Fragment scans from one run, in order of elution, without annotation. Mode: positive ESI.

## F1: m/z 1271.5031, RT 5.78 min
117.0648 59
123.0771 38
133.0650 38
159.1192 58
191.0955 38
209.1329 41
249.1296 61
283.1586 39
371.2188 39
576.6660 52
581.3556 53
589.3101 88
596.7224 38
650.3331 56
697.8760 41
792.3619 65
851.3864 44
877.4360 39
911.3847 64
971.3776 39
971.4314 55
1031.4438 100
1091.4733 48
1092.4659 70
1094.4731 39
1151.4847 47
1152.5027 67
1153.4829 44
1198.9067 39
1211.5132 73
1212.5280 77
1213.5122 38
1267.5889 59
1268.5471 61
1268.6039 50
1269.7335 47

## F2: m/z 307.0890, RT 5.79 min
105.0337 9
109.0285 5
109.1019 3
125.0960 8
135.0798 4
147.1170 4
151.1096 5
153.0902 12
163.0752 70
164.0788 7
165.0897 13
171.1005 7
177.1248 3
179.1065 8
245.1875 11
263.1987 10
273.1832 4
291.1943 58
292.1992 12
307.0934 100

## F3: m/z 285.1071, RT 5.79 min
105.0328 36
163.0749 100
164.0771 11
235.2059 5

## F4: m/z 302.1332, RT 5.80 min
105.0331 22
163.0747 100
164.0783 18

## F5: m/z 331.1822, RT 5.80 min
105.0337 35
110.8679 5
123.0793 4
145.0543 4
149.0585 100
150.0619 15
151.0631 4
154.0047 4
157.0619 4
172.1743 4
175.1506 4
191.0543 5
199.1377 4
201.1127 7
232.0936 4
233.1275 5
263.2332 4
277.2141 7
282.1024 4
291.1464 6
295.2306 6
296.2301 6
299.1524 4
327.1974 5
329.2541 4
331.1864 25

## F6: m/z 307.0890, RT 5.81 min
94.0732 5
105.0318 18
107.0845 5
108.0880 5
113.0620 6
117.0003 6
133.0673 7
137.1320 6
145.1046 5
153.0662 5
153.0907 10
161.0965 5
163.0747 54
163.1114 6
163.9606 5
164.0793 14
165.0908 8
169.1046 5
179.1063 8
180.1108 5
181.0807 8
187.0714 6
189.1684 5
191.0269 5
220.1805 5
228.1397 5
229.1167 7
240.1679 6
245.1978 8
263.2058 7
288.1958 6
289.1753 9
291.1939 30
292.1884 11
301.1054 6
307.0934 100

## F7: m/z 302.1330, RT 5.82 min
98.0737 6
103.0759 6
105.0327 55
106.0337 7
109.0977 7
132.0030 7
135.0123 6
139.1064 6
156.1364 12
163.0748 100
163.1063 7
164.0775 13
180.0708 6
185.1511 6
199.1489 6
205.1157 6
209.1588 10
214.1219 7
230.8655 8
241.1271 7
249.1548 6
250.2229 6
259.1222 8
261.1083 5
264.1577 7
283.2624 6
285.2801 7
299.1525 6

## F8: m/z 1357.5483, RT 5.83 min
107.0495 7
123.0771 7
169.1149 7
195.1193 7
197.1283 12
205.1100 9
209.1329 8
235.1627 9
245.1384 7
247.1469 16
256.1798 8
257.1335 7
261.1591 7
399.2249 10
496.3403 9
637.3316 8
795.3970 9
938.3757 8
938.4388 9
997.4380 11
1057.4479 9
1061.4971 7
1117.4757 16
1118.4943 7
1119.5028 8
1177.5044 25
1178.4963 17
1237.5138 24
1238.5271 25
1239.5278 11
1297.5466 22
1298.5488 22
1299.5496 9
1353.6115 8
1354.6133 7
1357.5676 100

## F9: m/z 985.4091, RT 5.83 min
115.0515 36
119.0934 38
129.0706 50
131.0868 36
147.0846 39
155.0897 58
168.0926 38
171.1245 36
172.1143 38
182.0987 35
201.0923 39
210.1288 35
217.1054 38
233.1366 36
237.0874 35
258.0990 44
303.2049 100
309.1483 39
363.2272 56
390.0935 39
445.2264 44
461.2783 38
469.2289 38
521.3281 35
529.3574 35
551.2802 41
565.2824 56
574.3336 41
587.3377 35
625.2908 44
638.3194 36
685.3214 36
948.6659 38
982.4701 41
983.4086 48
983.4786 45

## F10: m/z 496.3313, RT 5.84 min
95.0845 1
104.1062 11
124.9990 6
184.0721 17
185.0737 2
258.1107 1
291.1937 1
313.2771 1
461.2845 1
477.3222 1
478.3267 8
479.3329 1
481.2820 1
493.3396 1
494.3211 1
496.3378 100

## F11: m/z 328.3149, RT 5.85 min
149.0629 6
265.2494 5
280.3005 12
285.2744 8
292.2950 4
310.3085 100
311.3132 20

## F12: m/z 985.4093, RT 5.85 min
93.0614 7
99.0507 7
117.0697 13
119.0836 7
129.0754 7
131.0849 9
143.0847 9
146.1078 7
185.1280 9
207.1149 12
225.1614 7
261.1679 11
269.1022 7
303.2128 12
316.6565 7
364.2296 9
396.2312 7
424.2624 7
478.2032 7
520.3251 7
565.2802 14
565.3729 7
567.2749 7
625.2874 9
664.3386 10
671.4520 17
672.4506 8
685.3270 8
791.8019 7
805.3597 9
906.3896 8
970.5627 10
981.4860 11
981.5393 7
982.4980 13
985.4231 100

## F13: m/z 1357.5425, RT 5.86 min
105.0736 33
129.0678 27
133.0718 29
141.0735 31
192.0916 28
198.0952 26
207.1178 33
221.1372 29
241.0960 26
247.1471 38
273.1419 26
285.1693 28
289.1549 38
293.1920 26
306.6816 28
409.2418 35
496.3275 28
548.3290 29
563.3562 27
699.4487 29
715.6505 29
859.3591 27
877.4012 30
997.4549 30
1058.4750 27
1117.4761 53
1177.4906 60
1178.5057 55
1237.5228 90
1238.5386 71
1297.5472 100
1298.5458 72
1299.5579 33
1353.6045 29
1354.5760 43
1354.6403 34

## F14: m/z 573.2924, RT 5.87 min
98.9837 5
155.0107 12
227.1252 7
261.1068 6
313.2721 100
314.2739 31
315.2646 4
317.0650 8
337.1071 17
365.1347 9
383.2739 5
393.2391 13
522.3452 7
535.3179 6
537.2810 23
537.3503 6
538.2846 8
555.2883 13
556.2973 4

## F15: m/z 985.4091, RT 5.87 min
119.0837 59
120.0882 55
123.0801 68
129.0692 93
137.0954 61
156.0866 55
158.1025 57
169.1002 100
179.0929 57
196.1218 52
199.1431 57
210.1489 57
217.1024 52
218.0849 55
234.1211 57
259.0960 55
267.1457 61
280.3053 52
353.1541 57
357.2045 84
423.2802 75
457.2943 61
484.2830 52
503.2679 52
505.2629 52
565.2840 66
673.3933 55
737.8768 52
757.3375 52
805.3654 73
905.4059 70
935.5029 64
969.5071 61
971.5737 66
981.4560 61
983.4942 57

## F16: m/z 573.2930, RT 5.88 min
123.0796 7
145.0973 4
155.0082 4
227.1258 7
261.1099 8
313.2728 100
314.2759 32
315.2769 7
317.0647 6
335.0773 4
337.1028 16
338.1096 6
365.1389 4
393.2427 13
537.2792 10
537.3503 6
538.3404 7
555.2914 15
556.2985 8
571.3774 4
573.2943 6

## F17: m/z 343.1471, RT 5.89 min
105.0329 62
106.0357 4
163.0749 100
164.0791 13

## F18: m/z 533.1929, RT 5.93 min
105.0330 32
163.0760 16
213.1113 6
215.0242 4
217.1419 5
235.1687 5
245.1425 4
271.1673 4
287.1468 4
296.1611 4
337.2747 5
356.2847 4
362.1253 100
363.1301 16
364.1298 5
399.1088 10
479.3839 5
497.3764 6
503.1347 35
504.1332 19
521.1509 5
530.3441 4
531.2870 4
531.3658 11

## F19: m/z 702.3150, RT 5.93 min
105.0332 27
163.0751 46
164.0771 6
343.1529 30
344.1603 4
365.1351 100

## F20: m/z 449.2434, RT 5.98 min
91.0536 6
99.0824 6
100.9773 6
105.0340 11
127.0748 5
139.1157 6
149.0574 6
150.0573 6
159.1116 8
163.0736 16
177.0898 6
187.1284 6
191.1532 6
215.1121 6
239.0340 8
239.1060 6
240.9775 5
247.1315 6
255.1656 5
258.9917 9
263.1606 6
264.1872 5
293.2088 12
298.2452 6
302.1446 6
307.2599 6
328.1870 7
370.1443 6
373.1760 9
383.1204 6
387.1461 6
405.1607 9
406.1479 6
446.3240 6
447.2697 8
449.2500 100

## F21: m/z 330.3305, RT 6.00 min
99.1358 6
105.0328 14
106.0369 7
123.1212 5
149.0585 100
150.0644 9
151.0191 7
159.0916 6
165.1618 6
191.1422 5
211.9658 7
221.2201 6
231.1223 5
240.0939 5
241.1147 5
253.2113 6
259.1445 5
261.1166 6
267.1978 5
271.2310 5
277.0628 6
282.3162 5
285.1829 5
287.2852 5
288.7158 6
289.1806 6
295.1887 8
296.2195 5
301.1364 6
306.1111 6
309.1658 5
311.1896 5
312.3233 64
313.3276 13
328.3419 6
330.3347 40

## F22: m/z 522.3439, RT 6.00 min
98.9874 33
104.1077 56
105.0737 36
119.0869 58
120.0739 32
124.9989 100
147.1160 31
149.0976 31
184.0757 86
211.1561 31
213.1070 56
263.2574 32
281.1015 56
316.2075 32
319.2232 31
331.1724 37
345.2004 33
391.2134 33
441.3273 32
444.4737 35
445.2914 31
457.2094 31
471.2293 35
485.3396 49
489.3580 36
504.3448 40
505.3494 38
506.3566 35
507.3597 47
507.4851 32
511.3151 33
511.8074 31
519.8263 33
520.2857 51
520.3254 44
520.8254 43

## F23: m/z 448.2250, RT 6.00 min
97.0232 8
99.0844 10
105.0332 41
105.0838 9
121.0650 10
125.0960 8
133.0833 8
147.1184 8
149.0599 48
163.0755 100
164.0776 16
178.0117 8
178.9989 9
183.1304 8
185.1240 8
195.1320 10
204.0635 8
205.1242 8
208.1737 8
261.1905 8
293.2092 8
295.0743 8
300.1711 8
307.1869 9
309.1854 10
313.2518 8
313.6671 8
335.2201 9
346.1541 8
365.0974 9
367.1326 10
386.7473 8
387.2792 8
410.0508 8
418.1666 8
441.2145 8

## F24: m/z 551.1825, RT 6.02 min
105.0328 42
106.0358 6
108.0928 4
149.0597 100
150.0622 14
193.0852 28
194.0893 14
341.0988 15
385.1159 5
535.3506 5
535.7944 5
549.3477 11

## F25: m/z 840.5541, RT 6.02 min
105.0716 52
115.0536 57
119.0869 89
120.0848 65
121.0628 70
123.0837 50
139.1110 54
147.0789 63
149.0935 100
153.1104 61
163.1088 54
196.1024 50
209.0725 57
217.1933 67
221.1432 54
233.1871 87
261.1487 57
271.1544 52
281.0915 54
340.1949 57
354.0328 63
361.1950 52
365.1391 70
422.2052 52
495.3415 65
503.3328 52
649.2572 54
661.3495 61
705.1428 67
785.4819 74
820.3404 54
823.5361 63
824.5421 61
836.4944 61
837.4623 76
837.5184 57

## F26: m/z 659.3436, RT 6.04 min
95.0842 5
105.0343 12
107.0844 6
123.1168 6
127.0748 5
145.0996 5
155.0996 5
163.0765 17
177.1692 6
179.0131 5
189.1273 6
203.1075 5
211.1185 5
223.1374 7
225.1645 5
227.1228 6
229.0775 7
244.1234 6
267.1588 5
279.1815 5
300.1814 5
317.2073 11
319.1557 5
319.2229 5
330.1745 5
360.1717 5
362.1250 6
365.1350 100
366.1406 19
467.3380 6
470.3346 5
621.4010 6
624.3648 7
638.4080 5
656.4490 8
659.3525 10

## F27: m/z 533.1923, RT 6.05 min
105.0333 13
163.0750 10
362.1268 100
363.1294 13
381.1002 9
399.1110 10
503.1359 17
504.1397 4

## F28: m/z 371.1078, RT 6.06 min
105.0333 68
106.0361 8
163.0746 100
164.0782 7
164.9945 7
234.9955 5
237.0114 5
253.0183 9
258.0127 5
283.2646 5
293.0313 4
309.0901 6
310.1016 6
353.2569 4
357.0354 7
369.1135 6
369.1493 4
369.2710 5
371.1132 63

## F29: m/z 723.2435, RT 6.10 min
379.1482 5
381.1087 100
382.1116 23
383.1056 10

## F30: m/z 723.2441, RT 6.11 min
381.1092 100
382.1125 26
383.1083 18

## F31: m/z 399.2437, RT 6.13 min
98.9841 10
101.0939 7
105.0339 17
143.0075 7
143.0760 4
163.0744 64
199.0719 84
219.2127 5
225.0884 11
243.0984 11
271.1544 4
299.1613 100
300.1648 15
399.2490 33

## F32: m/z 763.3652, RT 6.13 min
146.9791 9
221.0546 4
321.1416 4
365.1342 16
421.2322 100
422.2350 19

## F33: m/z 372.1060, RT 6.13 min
99.0764 6
105.0326 79
106.0351 8
107.0433 6
133.0604 4
150.9825 4
163.0743 100
164.0767 13
171.9943 4
178.9972 4
193.1568 5
195.1251 4
196.9787 4
204.9960 4
235.1261 5
244.0128 5
260.0671 4
267.1490 4
283.2623 4
293.0364 7
295.0470 7
299.2608 6
302.9953 4
309.0958 11
310.0911 5
311.0563 4
311.0984 6
313.0533 4
314.0543 5
339.2898 4
342.7004 5
353.2686 6
354.2797 5
355.2814 6
370.1126 83
372.1103 44

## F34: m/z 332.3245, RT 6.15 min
91.0587 12
105.0327 46
122.9271 10
137.1226 10
145.0327 10
149.0590 100
150.0618 34
163.0733 11
175.0926 10
179.0823 9
186.1344 11
209.0620 14
211.1676 9
229.1919 9
237.1210 10
240.2689 41
249.2230 10
251.2302 10
268.1834 9
276.1402 12
288.1214 11
293.2058 8
295.1870 10
297.0789 11
320.1118 9
330.2359 9

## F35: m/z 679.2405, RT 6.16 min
337.1038 34
338.1089 9
365.1353 100
366.1375 24

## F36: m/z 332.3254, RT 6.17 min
91.0524 8
105.0330 9
109.1060 5
119.0934 4
125.0946 5
148.8330 4
149.0591 100
149.8097 4
150.0595 18
151.0680 5
163.0859 5
163.1570 6
173.0283 5
191.1394 5
203.1839 5
225.0421 4
229.1768 5
240.2715 6
265.0927 5
272.2030 4
287.1638 4
300.1297 6
309.2496 4
313.1798 6
332.3302 89

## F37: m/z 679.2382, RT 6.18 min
184.0720 5
337.1029 50
338.1068 8
365.1350 100
366.1366 26

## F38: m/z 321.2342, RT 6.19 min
98.1032 8
98.9993 5
109.1018 7
121.1022 6
129.0886 6
133.1040 6
135.1176 8
137.1343 6
147.1112 10
151.1511 6
153.0883 7
153.1620 6
163.0758 6
167.1453 6
187.1067 8
209.1156 5
221.2267 8
223.2136 7
225.1466 5
235.2146 6
239.1214 6
245.2261 14
251.2019 6
263.2378 13
281.2453 10
282.1525 6
282.2427 6
283.2523 5
300.1745 6
303.2284 10
306.1249 6
319.1840 4
319.2233 6
321.2388 100

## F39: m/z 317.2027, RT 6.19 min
105.0330 32
109.1018 8
111.1148 9
121.1044 8
123.0815 7
127.1084 8
133.0994 8
135.1211 9
137.0947 7
137.9924 7
149.0594 100
150.0595 26
151.1079 12
153.1227 7
157.1232 8
163.0707 7
163.1457 8
165.1629 6
167.1439 9
179.1408 16
179.1744 7
181.1582 14
189.1586 14
193.1580 6
194.1085 8
221.2269 8
222.2237 9
245.2240 16
246.2289 9
257.0875 7
263.2322 21
280.2322 11
281.2282 7
281.2549 8
289.1686 8
298.2317 7

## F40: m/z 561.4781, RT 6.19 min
91.0511 48
95.0495 52
95.0852 56
109.1007 46
131.0886 48
133.1007 62
133.9862 46
147.1136 46
159.1143 46
171.1271 46
173.1285 48
197.1367 48
203.0706 48
207.1366 52
213.1107 54
233.0516 46
277.2051 48
287.2110 58
297.2401 46
307.2561 46
320.1937 50
335.2953 46
347.2090 62
355.1672 46
373.1300 60
388.2422 46
390.2231 46
410.2048 46
449.3702 48
467.3358 50
527.3293 64
541.3740 62
543.3915 46
543.4774 48
559.3185 100
559.3556 80

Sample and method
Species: Homo sapiens
Instrument: maXis
Preparation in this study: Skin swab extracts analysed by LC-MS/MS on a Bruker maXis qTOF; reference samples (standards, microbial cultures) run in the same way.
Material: skin swab
Dataset: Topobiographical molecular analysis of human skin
